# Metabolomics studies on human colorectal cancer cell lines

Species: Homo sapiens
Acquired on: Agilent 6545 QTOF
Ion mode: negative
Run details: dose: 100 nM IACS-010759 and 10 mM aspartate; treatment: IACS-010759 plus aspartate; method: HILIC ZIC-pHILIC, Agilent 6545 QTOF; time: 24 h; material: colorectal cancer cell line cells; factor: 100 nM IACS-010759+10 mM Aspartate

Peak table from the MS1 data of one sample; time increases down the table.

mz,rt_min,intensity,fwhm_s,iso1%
312.192,29.02,2.8e3,20,-
471.116,29.02,2.7e3,22,-
345.042,29.02,2.3e3,11,-
257.942,29.02,2.2e3,11,-
415.874,29.02,2.0e3,5,-
416.874,29.02,1.9e3,6,-
436.109,29.03,6.5e3,26,-
79.958,29.03,4.2e3,22,-
165.036,29.03,3.7e3,53,-
456.829,29.03,3.1e3,7,-
441.894,29.03,2.8e3,7,-
352.859,29.03,2.7e3,3,-
476.840,29.03,2.6e3,7,-
294.888,29.03,2.4e3,5,-
623.821,29.03,2.0e3,7,-
501.839,29.03,2.0e3,7,-
488.960,29.03,1.9e3,14,-
396.887,29.04,7.3e3,18,38
499.148,29.04,6.9e3,31,-
398.862,29.04,3.2e3,3,-
380.925,29.04,2.9e3,3,-
293.891,29.04,2.1e3,7,-
327.185,29.04,2.1e3,20,-
233.039,29.04,1.9e3,15,-
474.865,29.06,4.3e3,4,-
208.042,29.06,4.3e3,34,-
376.030,29.06,2.8e3,24,-
652.109,29.06,2.7e3,6,-
434.121,29.07,5.9e3,18,-
499.172,29.07,3.8e3,5,-
347.123,29.07,2.9e3,6,-
326.208,29.07,2.8e3,28,-
276.064,29.07,2.6e3,18,-
178.911,29.07,2.2e3,8,-
376.029,29.07,2.1e3,20,-
334.542,29.07,2.1e3,7,-
164.051,29.08,5.9e3,65,-
276.044,29.08,4.4e3,22,-
274.881,29.08,2.9e3,7,-
395.892,29.08,2.2e3,4,-
